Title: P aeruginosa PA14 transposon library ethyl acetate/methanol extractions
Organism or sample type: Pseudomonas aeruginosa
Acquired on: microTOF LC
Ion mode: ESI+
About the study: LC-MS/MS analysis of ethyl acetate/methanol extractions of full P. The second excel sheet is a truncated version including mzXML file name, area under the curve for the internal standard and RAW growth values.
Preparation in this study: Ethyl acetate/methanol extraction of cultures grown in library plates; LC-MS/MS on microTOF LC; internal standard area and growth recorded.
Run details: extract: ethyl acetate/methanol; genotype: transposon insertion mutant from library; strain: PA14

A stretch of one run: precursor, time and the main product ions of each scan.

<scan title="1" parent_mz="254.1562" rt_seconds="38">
<mz>81.060 84.083 98.060 99.088 112.090 120.082 122.102 125.068 139.998 164.117 166.131 167.116 169.028 195.113 196.112 212.965 234.945 240.083</mz>
<height>7.2 8.2 11.1 5.2 10.1 9.0 5.7 17.3 7.5 5.4 7.0 18.6 7.0 100.0 7.2 6.2 6.7 8.0</height>
</scan>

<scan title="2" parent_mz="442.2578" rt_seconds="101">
<mz>70.065 72.081 86.099 101.072 116.072 147.077 173.125 181.060 203.128 206.128 213.092 215.133 230.112 231.113 244.131 267.032 292.125 298.081</mz>
<height>8.9 4.2 16.5 4.5 4.9 6.8 4.6 4.9 4.3 4.0 13.4 5.8 100.0 7.6 15.5 4.5 4.9 5.2</height>
</scan>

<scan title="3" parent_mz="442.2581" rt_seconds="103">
<mz>70.068 86.096 133.061 173.125 185.165 213.089 227.099 230.112 231.117 244.131</mz>
<height>5.6 10.7 6.8 4.9 20.1 22.6 5.2 100.0 10.6 16.9</height>
</scan>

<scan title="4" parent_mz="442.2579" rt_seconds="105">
<mz>70.067 86.095 133.059 173.132 185.161 213.086 230.113 231.115 233.069 244.128</mz>
<height>4.7 11.9 5.4 5.9 11.7 20.7 100.0 5.4 5.6 23.9</height>
</scan>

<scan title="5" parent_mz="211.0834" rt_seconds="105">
<mz>98.057 168.067 169.068 181.077 182.079 183.089 184.095 193.072 196.064 197.064 211.085</mz>
<height>4.9 93.1 14.4 9.9 4.4 36.1 4.6 6.2 30.4 17.7 100.0</height>
</scan>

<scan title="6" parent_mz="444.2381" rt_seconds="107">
<mz>70.069 86.094 130.049 133.057 147.075 148.083 169.127 171.089 173.126 183.142 185.166 213.083 227.103 230.112 231.109 233.066 244.129 245.128</mz>
<height>11.0 15.9 5.3 5.8 40.7 5.3 5.7 5.1 11.8 7.1 20.8 22.1 11.4 80.4 10.2 10.4 100.0 19.5</height>
</scan>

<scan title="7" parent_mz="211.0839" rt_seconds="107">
<mz>72.079 105.038 110.074 134.096 140.051 167.056 168.066 169.071 179.059 181.077 182.079 183.089 184.092 193.072 194.119 196.062 197.066 211.085</mz>
<height>4.4 3.7 4.7 4.0 4.0 6.1 81.6 15.6 8.5 6.9 13.6 52.2 11.3 5.9 4.7 50.0 19.7 100.0</height>
</scan>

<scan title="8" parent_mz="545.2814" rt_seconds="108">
<mz>70.065 119.078 157.090 171.114 195.073 203.103 213.089 215.140 216.139 230.113 231.115 235.091 245.077 270.138 316.187 317.186 331.165 355.166</mz>
<height>13.3 29.0 9.0 12.0 22.5 13.6 11.7 100.0 31.3 58.4 11.5 13.1 14.5 9.9 18.4 9.9 11.0 9.2</height>
</scan>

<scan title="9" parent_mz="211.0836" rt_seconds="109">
<mz>70.064 91.018 105.044 127.089 140.058 142.041 156.037 168.067 169.070 170.082 176.094 180.075 182.086 183.087 196.062 197.065 198.072 211.086</mz>
<height>5.8 4.6 5.6 5.8 9.2 5.1 4.6 100.0 23.8 5.0 6.0 4.6 7.5 45.6 37.8 28.2 5.0 79.2</height>
</scan>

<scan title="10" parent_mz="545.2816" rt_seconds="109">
<mz>119.078 184.104 195.081 199.177 203.092 213.079 215.136 216.142 230.112 231.119 264.130 270.113 287.133 298.172 313.157 316.178 317.183 331.154</mz>
<height>35.1 13.9 20.5 15.1 22.0 26.6 100.0 21.2 86.1 25.9 15.1 19.3 14.3 16.2 14.7 18.9 31.7 52.1</height>
</scan>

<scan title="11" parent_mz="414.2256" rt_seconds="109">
<mz>70.063 84.078 107.046 143.126 144.123 147.073 172.141 173.104 212.101 212.937 213.122 214.134 227.095 244.128 245.117 272.181 279.155 314.105</mz>
<height>24.9 6.9 8.9 14.4 6.2 23.3 7.1 7.1 7.6 7.6 15.3 12.2 19.6 100.0 6.4 8.4 9.6 6.9</height>
</scan>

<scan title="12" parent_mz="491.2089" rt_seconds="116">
<mz>111.053 120.084 127.082 141.101 147.077 171.073 182.044 217.138 229.151 230.153 244.128 245.124 246.036 247.083 261.124 263.068 341.184 342.184</mz>
<height>14.8 9.9 9.2 9.0 17.7 11.4 15.7 11.9 100.0 14.8 53.0 40.4 12.3 10.2 9.0 17.4 18.2 16.5</height>
</scan>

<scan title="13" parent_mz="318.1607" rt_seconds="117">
<mz>70.063 84.079 120.084 129.109 130.072 147.111 153.102 163.089 181.092 199.115 215.116 217.131 227.121 228.111 244.166 245.158 300.169 301.166</mz>
<height>10.7 15.5 27.9 9.0 14.9 16.8 14.8 8.1 18.1 24.4 8.7 15.1 30.6 8.5 37.8 10.7 100.0 21.0</height>
</scan>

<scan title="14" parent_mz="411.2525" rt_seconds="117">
<mz>70.064 169.127 171.146 213.123 214.127</mz>
<height>13.8 4.4 9.5 100.0 12.9</height>
</scan>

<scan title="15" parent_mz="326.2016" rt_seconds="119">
<mz>70.064 86.096 116.074 183.150 185.162 213.122 214.121 215.134 229.152</mz>
<height>11.5 13.8 12.4 6.3 6.4 100.0 6.4 7.4 5.7</height>
</scan>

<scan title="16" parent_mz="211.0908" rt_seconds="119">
<mz>70.064 84.962 116.052 152.042 155.059 167.058 168.068 169.073 179.057 180.058 181.086 183.090 184.087 195.061 196.064 197.074 198.069 205.013</mz>
<height>11.6 5.5 6.7 7.0 9.6 9.6 100.0 11.3 24.9 6.4 5.5 56.8 14.5 7.0 71.3 46.1 10.4 8.7</height>
</scan>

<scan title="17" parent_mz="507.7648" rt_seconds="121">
<mz>110.072 155.094 191.080 209.090 217.117 235.123 246.116 248.096 266.125 314.169 328.169 345.162 346.155 363.171 474.212 475.208 476.260 491.236</mz>
<height>16.6 13.5 11.9 12.5 100.0 10.4 15.1 10.7 28.3 42.6 20.1 19.2 16.3 31.9 11.2 12.9 15.9 13.8</height>
</scan>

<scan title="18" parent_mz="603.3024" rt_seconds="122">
<mz>70.071 147.079 169.133 185.114 197.127 203.101 227.100 229.151 233.133 244.127 245.121 261.121 287.135 339.016 342.168 360.189 407.196 457.229</mz>
<height>4.3 8.0 12.9 4.4 17.4 10.3 13.1 4.3 9.1 100.0 10.2 17.1 5.4 4.7 4.6 6.6 6.9 4.0</height>
</scan>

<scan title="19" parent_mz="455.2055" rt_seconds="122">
<mz>84.041 144.077 153.136 167.079 185.088 195.077 205.113 209.021 213.086 215.139 216.144 244.115 246.116 300.143 302.167 306.136 308.124 315.666</mz>
<height>10.9 7.3 7.3 12.7 7.3 15.8 7.8 8.2 10.2 100.0 10.2 8.9 6.9 7.6 7.8 10.2 9.4 7.1</height>
</scan>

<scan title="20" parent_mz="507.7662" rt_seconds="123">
<mz>70.066 101.070 110.071 155.093 181.097 208.105 217.117 218.119 235.119 266.121 314.167 315.174 328.182 345.162 346.153 363.176 473.229 474.208</mz>
<height>13.2 11.7 21.6 22.2 12.1 11.2 100.0 10.3 18.9 33.8 49.4 10.9 14.5 21.9 15.1 33.0 18.4 21.4</height>
</scan>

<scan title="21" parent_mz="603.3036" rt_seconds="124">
<mz>136.074 147.077 169.134 197.129 203.099 227.102 233.127 244.130 245.130 261.120 360.188 407.186 408.195 504.246</mz>
<height>6.2 10.4 10.4 17.0 4.9 5.8 6.6 100.0 13.6 4.1 6.6 4.7 4.3 9.7</height>
</scan>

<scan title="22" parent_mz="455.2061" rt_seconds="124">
<mz>167.080 169.127 181.098 209.094 211.136 213.087 215.138 216.144 225.114 229.120 237.129 241.076 247.046 255.096 281.124 292.098 305.122 439.140</mz>
<height>10.0 13.4 13.9 6.1 7.1 10.7 100.0 16.4 7.1 7.1 6.2 7.0 6.8 6.6 6.8 6.1 7.1 6.6</height>
</scan>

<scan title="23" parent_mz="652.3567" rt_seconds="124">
<mz>208.104 209.107 211.145 217.118 276.168 314.170 315.175 321.185 322.176 339.201 427.244 634.350 635.359</mz>
<height>13.1 4.4 8.6 29.6 12.0 100.0 13.8 9.5 12.8 19.1 4.0 8.6 6.6</height>
</scan>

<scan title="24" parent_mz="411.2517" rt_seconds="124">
<mz>71.068 72.082 112.110 116.065 141.109 156.013 171.149 181.094 197.125 213.121 214.139 215.136 245.127 278.144 289.093 291.080 298.162 304.065</mz>
<height>7.3 7.3 11.1 7.1 9.3 8.8 18.2 7.6 24.0 100.0 11.4 24.2 7.8 9.6 9.1 8.1 7.1 10.1</height>
</scan>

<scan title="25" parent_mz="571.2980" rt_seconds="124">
<mz>133.061 207.117 213.092 215.137 216.149 217.113 230.115 231.108 243.136 244.147 253.074 306.129 307.699 320.886 337.183 340.179 482.252 534.226</mz>
<height>7.2 6.8 9.6 42.1 8.6 8.6 100.0 12.6 25.3 9.1 5.8 8.7 5.8 7.0 6.5 5.8 6.1 5.8</height>
</scan>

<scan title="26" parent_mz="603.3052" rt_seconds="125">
<mz>136.076 147.075 169.133 197.128 227.102 233.127 244.128 245.131 261.122 407.190 504.239 603.312</mz>
<height>6.7 10.1 9.8 14.1 5.1 5.7 100.0 9.3 6.2 7.0 4.4 6.5</height>
</scan>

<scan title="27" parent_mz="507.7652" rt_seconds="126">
<mz>70.066 155.092 191.080 198.119 208.104 213.125 217.115 235.114 237.120 266.125 296.148 314.172 315.171 342.688 363.176 473.224 474.213 476.250</mz>
<height>22.6 28.3 25.5 19.0 27.2 24.2 100.0 19.3 19.3 23.4 17.4 75.3 25.0 22.3 49.2 29.1 31.8 20.1</height>
</scan>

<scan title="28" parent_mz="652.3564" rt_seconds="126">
<mz>86.094 180.112 181.095 183.143 198.120 208.108 209.090 217.116 226.119 276.163 296.164 314.169 315.173 321.191 322.179 339.200 427.255 634.366</mz>
<height>5.2 7.3 8.1 6.3 4.5 13.6 5.8 38.6 14.1 5.5 5.2 100.0 14.1 8.2 13.8 25.6 6.0 6.6</height>
</scan>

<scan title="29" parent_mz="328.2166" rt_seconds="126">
<mz>70.065 86.094 87.103 116.071 172.044 180.116 183.144 184.146 207.096 208.105 209.091 211.139 213.122 215.138 229.152 230.156 276.171 321.187</mz>
<height>38.7 8.6 8.7 15.5 9.7 10.0 14.7 6.9 16.3 15.3 8.7 7.6 27.4 27.4 100.0 17.7 11.8 8.2</height>
</scan>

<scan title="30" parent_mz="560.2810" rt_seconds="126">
<mz>70.066 86.100 140.067 169.094 185.090 203.102 217.117 218.121 231.097 245.109 330.205 344.183</mz>
<height>4.2 5.5 8.3 4.4 6.5 36.4 100.0 11.6 50.7 4.1 4.6 4.3</height>
</scan>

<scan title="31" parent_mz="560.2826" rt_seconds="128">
<mz>70.066 140.063 159.076 199.110 203.103 217.117 218.124 219.130 231.097 232.099 245.115 316.172 330.203</mz>
<height>8.0 4.8 4.7 6.9 46.0 100.0 11.3 4.6 45.2 7.6 8.0 4.3 10.2</height>
</scan>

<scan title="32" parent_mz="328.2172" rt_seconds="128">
<mz>70.062 72.085 86.096 116.071 129.102 183.064 183.146 200.087 208.107 209.115 211.076 213.125 215.140 229.154 230.153 249.074 275.028 276.174</mz>
<height>20.2 10.0 12.4 21.3 10.6 7.6 34.9 8.5 15.0 9.5 8.0 27.1 65.1 100.0 26.2 8.2 8.5 9.3</height>
</scan>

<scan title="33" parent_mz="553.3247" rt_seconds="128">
<mz>147.074 167.078 183.151 184.108 201.123 211.141 212.102 213.085 226.120 227.094 229.151 244.129 245.133 309.143 310.210 326.203 327.167 343.200</mz>
<height>8.1 5.7 23.1 4.8 10.0 22.1 17.9 5.6 4.0 4.1 6.8 100.0 9.1 8.6 5.1 4.1 5.3 5.7</height>
</scan>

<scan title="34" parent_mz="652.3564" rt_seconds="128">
<mz>181.094 195.114 207.099 217.119 226.117 241.141 314.170 315.174 321.193 322.175 339.202 340.209 391.240 396.143 419.232 436.249 570.459 634.357</mz>
<height>7.2 6.3 6.8 16.7 7.8 5.4 100.0 17.3 9.5 13.4 21.1 7.2 7.6 5.6 10.0 14.4 5.9 11.4</height>
</scan>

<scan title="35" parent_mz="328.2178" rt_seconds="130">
<mz>70.067 86.095 98.063 118.086 169.131 183.152 215.138 216.141 229.151</mz>
<height>12.9 19.5 10.6 4.9 7.5 11.0 100.0 7.4 32.7</height>
</scan>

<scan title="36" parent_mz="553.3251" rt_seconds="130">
<mz>147.075 183.149 211.143 227.105 244.129 245.134 310.210 553.326</mz>
<height>11.1 9.9 22.2 4.2 100.0 8.9 5.2 4.6</height>
</scan>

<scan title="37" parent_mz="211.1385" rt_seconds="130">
<mz>70.070 86.097 98.057 138.126 152.045 154.072 167.078 168.067 169.071 170.065 179.064 181.073 182.082 183.092 184.100 193.072 196.060 197.066</mz>
<height>11.4 6.5 7.0 11.6 5.5 15.9 6.3 100.0 8.7 6.8 7.0 6.1 6.1 19.0 8.7 5.7 11.4 43.9</height>
</scan>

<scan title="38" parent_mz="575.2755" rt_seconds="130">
<mz>120.080 183.144 217.131 219.139 226.116 227.119 234.109 244.129 245.126 269.150 279.123 308.146 331.161 350.195 394.215 428.211 429.211 447.239</mz>
<height>31.0 19.8 80.2 20.2 19.4 17.5 20.2 22.8 48.1 13.4 13.8 12.7 46.6 23.5 14.6 100.0 22.8 14.9</height>
</scan>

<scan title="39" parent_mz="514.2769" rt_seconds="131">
<mz>86.095 127.089 155.083 169.133 187.070 197.130 229.152 243.134 244.130 254.150 256.131 284.122 285.122 318.167 383.204 397.204 415.215 429.655</mz>
<height>25.5 32.1 46.0 30.8 43.4 50.0 46.7 33.1 19.9 14.9 33.4 100.0 18.2 19.2 18.2 12.6 96.7 12.2</height>
</scan>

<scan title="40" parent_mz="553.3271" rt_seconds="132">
<mz>147.075 183.148 211.143 227.102 244.129 245.131</mz>
<height>13.9 9.4 18.7 5.1 100.0 6.9</height>
</scan>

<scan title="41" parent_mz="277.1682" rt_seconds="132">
<mz>70.065 84.045 86.096 98.057 126.053 130.051 147.076 165.139 169.130 183.148 193.125 194.137 197.127 211.143 227.102 241.157 244.123 264.204</mz>
<height>28.5 13.4 44.9 16.5 8.0 15.1 18.9 12.4 21.2 100.0 8.5 11.1 7.8 38.4 20.5 7.2 11.4 12.7</height>
</scan>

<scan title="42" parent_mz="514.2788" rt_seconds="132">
<mz>70.066 155.079 169.131 187.070 197.127 229.155 243.134 254.147 256.128 261.141 284.123 285.129 302.131 318.163 383.183 397.205 415.218 416.215</mz>
<height>14.4 35.9 20.2 23.6 22.9 16.2 49.0 11.6 22.5 16.3 84.5 14.2 15.3 14.8 12.8 18.0 100.0 14.6</height>
</scan>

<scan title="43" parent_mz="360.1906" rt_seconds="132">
<mz>70.062 86.096 99.065 109.067 122.074 140.004 159.069 181.091 183.143 201.107 215.137 217.128 229.153 230.155 244.129 248.109 263.136 315.157</mz>
<height>9.0 14.8 7.0 7.7 6.8 8.0 7.0 32.9 15.0 7.3 8.5 9.4 100.0 21.1 8.5 7.7 20.1 8.0</height>
</scan>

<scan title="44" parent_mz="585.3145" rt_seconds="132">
<mz>70.066 115.087 118.084 183.145 198.122 211.141 213.078 226.117 229.115 258.105 339.198 355.152 357.173 358.161 375.187 455.211 468.247 472.237</mz>
<height>17.6 25.1 26.0 30.5 29.6 20.9 14.6 98.3 18.8 31.2 14.6 45.3 27.2 14.1 14.1 28.6 14.8 100.0</height>
</scan>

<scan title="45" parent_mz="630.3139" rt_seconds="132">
<mz>98.057 116.072 129.099 147.072 216.101 222.126 227.100 244.127 245.130 284.122 298.103 318.140 369.183 387.204 391.198 481.216 485.260 504.235</mz>
<height>4.4 4.1 8.8 17.7 8.9 4.3 7.6 100.0 15.0 4.3 4.3 4.1 8.6 11.2 11.5 5.1 5.9 4.4</height>
</scan>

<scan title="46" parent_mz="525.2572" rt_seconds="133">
<mz>86.097 127.089 130.048 147.077 169.144 183.141 198.115 211.150 213.088 217.118 229.164 244.128 245.130 297.124 314.173 350.137 456.200 504.728</mz>
<height>8.6 7.0 9.6 22.7 8.3 7.0 18.0 14.3 12.8 32.0 8.1 100.0 10.2 7.3 15.1 9.6 7.8 9.4</height>
</scan>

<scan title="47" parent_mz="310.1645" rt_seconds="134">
<mz>70.065 84.080 104.059 120.081 125.046 130.088 131.043 133.064 147.111 181.125 186.077 217.130 218.144 226.150 244.166 245.158 255.116 300.165</mz>
<height>67.6 31.2 13.3 34.4 9.6 19.2 10.1 9.8 58.3 10.1 9.8 41.0 10.1 24.3 100.0 20.4 14.7 35.6</height>
</scan>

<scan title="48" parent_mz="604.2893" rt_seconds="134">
<mz>116.070 136.076 169.132 197.127 227.100 233.126 245.112 261.122 262.126 326.168 327.174 360.188 361.192 441.228 461.237 489.229 490.230 604.292</mz>
<height>12.3 33.5 47.5 52.2 79.7 55.6 13.5 100.0 10.9 76.8 20.7 37.5 13.2 28.2 20.8 51.4 10.4 12.0</height>
</scan>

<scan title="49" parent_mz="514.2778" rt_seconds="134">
<mz>155.079 159.076 169.134 197.125 215.137 227.098 229.152 233.128 243.131 244.133 256.125 261.145 284.123 285.122 302.140 415.215 416.218 419.123</mz>
<height>38.7 12.1 24.2 28.3 11.9 10.9 37.5 9.7 55.9 12.3 31.7 12.1 100.0 22.5 14.8 92.7 18.2 9.9</height>
</scan>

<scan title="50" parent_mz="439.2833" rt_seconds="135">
<mz>71.066 98.057 116.072 147.115 156.076 167.161 183.147 204.101 211.139 212.147 213.120 223.129 229.152 230.158 232.217 326.204 339.180 361.148</mz>
<height>13.9 11.0 13.5 12.1 12.1 12.1 98.9 12.1 51.3 30.0 16.1 12.1 100.0 11.7 15.7 67.0 11.0 11.0</height>
</scan>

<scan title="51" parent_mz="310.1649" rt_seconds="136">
<mz>70.066 71.071 84.079 104.051 120.081 125.071 129.103 130.087 147.112 148.111 153.100 217.133 218.129 226.154 227.137 244.165 245.132 300.172</mz>
<height>50.4 7.6 24.5 20.8 49.5 13.9 22.1 17.2 52.2 9.4 12.8 62.5 7.0 21.6 10.2 100.0 21.2 30.3</height>
</scan>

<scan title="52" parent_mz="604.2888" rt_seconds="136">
<mz>70.064 136.075 169.132 197.127 227.102 229.115 233.128 245.116 261.123 262.122 326.171 360.191 361.192 441.232 461.237 489.231 490.242 604.294</mz>
<height>11.8 47.1 50.7 39.8 39.6 20.6 52.5 9.9 84.4 10.8 100.0 49.8 13.1 24.8 20.0 44.8 10.3 18.3</height>
</scan>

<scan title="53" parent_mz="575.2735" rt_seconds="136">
<mz>115.085 120.079 183.147 195.111 211.136 217.128 218.134 226.118 227.113 229.128 230.115 234.110 245.125 323.179 331.160 341.188 428.213 429.222</mz>
<height>14.5 39.9 12.5 13.4 12.9 70.1 17.5 43.5 10.9 23.6 11.6 27.2 48.3 15.6 91.4 12.0 100.0 18.6</height>
</scan>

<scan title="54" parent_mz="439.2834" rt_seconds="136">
<mz>86.096 87.097 116.072 120.082 178.049 183.147 184.155 195.118 211.143 212.150 213.121 229.154 230.154 255.177 324.217 326.203 327.210 376.091</mz>
<height>41.0 10.4 16.0 16.6 10.1 85.4 18.8 11.0 100.0 19.9 30.1 82.9 29.5 9.8 12.6 60.9 11.8 10.1</height>
</scan>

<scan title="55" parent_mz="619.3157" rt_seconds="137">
<mz>104.054 121.083 144.077 181.103 184.075 196.095 201.103 217.130 229.097 230.100 231.102 233.127 244.166 245.145 376.168 391.233 489.282 554.045</mz>
<height>13.7 8.1 9.4 8.9 9.9 10.9 24.7 18.1 14.0 13.5 8.4 8.9 100.0 13.5 32.3 23.7 8.9 8.6</height>
</scan>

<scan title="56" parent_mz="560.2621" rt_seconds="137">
<mz>70.064 120.081 141.099 169.096 217.129 227.100 245.113 246.118 298.150 316.165 360.185 361.197 392.181</mz>
<height>8.2 13.4 38.9 40.0 7.6 4.3 100.0 11.7 4.6 13.0 7.3 5.4 9.3</height>
</scan>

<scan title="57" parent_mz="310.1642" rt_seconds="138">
<mz>70.065 84.079 103.055 115.085 120.082 125.071 129.102 130.084 147.109 153.097 181.099 217.135 224.102 226.154 227.133 244.165 300.164 301.182</mz>
<height>81.8 30.8 9.9 15.3 34.6 13.4 17.2 36.7 52.8 15.0 13.7 53.1 11.3 21.2 16.9 100.0 19.3 12.9</height>
</scan>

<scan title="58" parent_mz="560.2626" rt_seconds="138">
<mz>120.084 141.101 169.098 170.096 217.131 245.113 246.118 298.157 316.166 392.175</mz>
<height>6.4 18.1 34.0 4.2 6.9 100.0 10.1 5.7 7.8 6.9</height>
</scan>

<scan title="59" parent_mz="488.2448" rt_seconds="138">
<mz>70.066 120.083 136.073 183.159 185.053 211.142 212.147 217.135 218.138 226.110 227.101 244.126 245.124 246.106 261.121 279.133 341.183 342.186</mz>
<height>10.1 13.5 19.2 10.3 9.4 18.7 10.3 70.2 16.5 14.3 25.4 44.3 64.1 9.4 15.8 20.7 100.0 13.8</height>
</scan>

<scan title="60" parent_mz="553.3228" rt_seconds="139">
<mz>169.134 183.148 211.138 212.097 229.150 230.123 231.093 239.139 244.128 245.122 267.147 311.220 325.184 326.180 343.194 344.188 424.203 440.254</mz>
<height>9.9 26.6 21.3 19.8 39.2 12.9 7.4 10.6 100.0 22.6 11.8 7.8 9.7 7.9 12.0 7.1 9.5 10.1</height>
</scan>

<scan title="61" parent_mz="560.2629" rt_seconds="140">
<mz>120.080 141.101 169.096 217.129 245.113 246.116 298.157 316.165 392.183</mz>
<height>6.4 26.7 34.8 7.2 100.0 13.2 6.3 8.3 6.8</height>
</scan>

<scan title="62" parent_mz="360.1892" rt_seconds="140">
<mz>70.067 98.063 104.053 121.083 147.060 153.065 166.058 177.102 181.052 183.147 201.104 228.109 229.153 230.163 257.116 295.140 314.196 330.178</mz>
<height>11.2 7.3 25.1 8.6 7.9 9.7 9.0 6.8 7.9 10.4 16.1 8.4 100.0 22.5 8.4 9.5 7.9 7.7</height>
</scan>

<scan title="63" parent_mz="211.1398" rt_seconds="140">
<mz>98.061 111.086 114.096 138.126 155.067 155.152 156.156 168.069 179.057 181.137 183.090 183.150 195.123 196.061 197.067 198.073 209.122 211.140</mz>
<height>12.5 8.8 11.0 21.1 10.3 10.8 8.5 29.3 31.1 8.0 11.8 9.8 7.3 8.3 100.0 10.3 8.3 34.8</height>
</scan>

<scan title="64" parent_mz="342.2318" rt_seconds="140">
<mz>70.064 167.152 169.061 174.053 180.075 183.148 197.123 209.150 211.143 215.129 224.083 229.155 230.154 233.103 246.146 255.096 268.111 312.109</mz>
<height>31.9 5.4 6.4 5.4 7.4 11.6 6.6 6.0 9.0 5.4 6.6 100.0 8.8 8.6 6.2 5.6 5.2 6.6</height>
</scan>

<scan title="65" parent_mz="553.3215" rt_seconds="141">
<mz>70.066 86.094 153.057 183.148 184.114 197.132 211.145 212.104 229.153 230.114 244.128 245.107 267.139 292.142 296.192 310.223 325.185 440.254</mz>
<height>13.9 9.8 8.2 24.5 11.5 10.0 47.2 18.6 100.0 72.8 68.5 12.9 9.6 11.7 8.0 8.4 29.7 16.4</height>
</scan>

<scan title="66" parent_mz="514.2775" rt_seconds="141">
<mz>155.080 180.101 183.110 197.123 229.154 230.154 243.133 251.101 261.138 272.116 284.122 303.085 309.099 319.164 334.105 346.142 415.206 512.242</mz>
<height>12.3 6.4 7.9 12.7 100.0 10.5 10.5 6.8 6.4 7.3 11.9 6.6 6.6 10.5 7.3 7.7 11.4 8.1</height>
</scan>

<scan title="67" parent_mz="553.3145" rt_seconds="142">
<mz>87.055 167.076 183.149 211.144 212.101 213.091 229.152 230.114 231.116 239.140 244.129 309.150 310.208 325.183 326.183 327.177 440.250 441.264</mz>
<height>8.8 6.8 27.6 40.7 22.9 9.3 100.0 62.5 10.6 9.0 44.2 13.5 6.9 18.9 11.6 6.9 10.1 9.5</height>
</scan>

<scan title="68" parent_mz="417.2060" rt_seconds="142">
<mz>70.066 81.066 116.070 117.070 120.080 127.084 153.073 155.081 156.090 202.098 211.151 217.128 244.166 245.123 263.144 300.077 302.150 322.138</mz>
<height>11.4 8.7 9.9 9.9 14.4 35.3 8.1 100.0 8.9 7.7 9.1 9.7 10.7 13.0 8.5 8.5 8.7 8.1</height>
</scan>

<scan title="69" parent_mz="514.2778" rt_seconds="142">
<mz>159.074 184.153 187.069 229.153 230.154 284.123</mz>
<height>16.3 4.8 13.0 100.0 10.9 5.3</height>
</scan>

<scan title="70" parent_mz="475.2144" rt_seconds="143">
<mz>70.065 156.049 171.076 183.150 216.095 219.077 229.153 230.157 247.070</mz>
<height>8.6 4.2 16.0 10.5 4.2 28.5 100.0 14.4 5.4</height>
</scan>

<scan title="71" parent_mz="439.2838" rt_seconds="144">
<mz>70.065 86.095 98.060 114.089 116.068 126.057 143.046 183.150 184.152 192.099 195.106 211.143 212.138 213.124 229.154 230.159 326.205 327.209</mz>
<height>6.6 12.2 6.3 4.5 13.6 9.0 4.8 100.0 8.9 5.2 5.3 94.4 7.7 6.9 71.6 12.4 79.2 18.1</height>
</scan>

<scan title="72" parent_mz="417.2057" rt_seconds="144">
<mz>116.069 120.082 127.088 128.092 143.115 155.078 216.121 217.134 234.090 239.018 241.141 245.126 248.190 251.101 274.153 284.137 329.125 341.155</mz>
<height>20.3 26.1 42.1 11.3 6.6 100.0 6.4 10.0 7.5 6.8 6.4 10.7 7.5 7.0 8.1 9.0 7.0 7.5</height>
</scan>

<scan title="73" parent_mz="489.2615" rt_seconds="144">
<mz>70.063 116.069 126.055 136.075 183.147 211.143 212.143 217.129 233.128 234.129 261.123 262.120 263.138 264.136 279.136 374.206 376.182 386.170</mz>
<height>18.0 16.3 11.8 42.8 46.0 66.6 9.4 5.6 100.0 7.6 50.8 6.3 24.4 5.6 28.8 10.2 11.2 4.9</height>
</scan>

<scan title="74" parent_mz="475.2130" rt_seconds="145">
<mz>72.079 100.036 110.068 134.066 153.057 171.076 175.106 181.112 182.091 189.072 217.124 219.080 229.153 230.155 245.127 249.115 297.103 297.180</mz>
<height>6.0 6.2 7.2 7.6 6.0 40.7 13.6 7.4 6.6 6.6 8.2 37.7 100.0 19.6 9.6 8.0 6.6 6.6</height>
</scan>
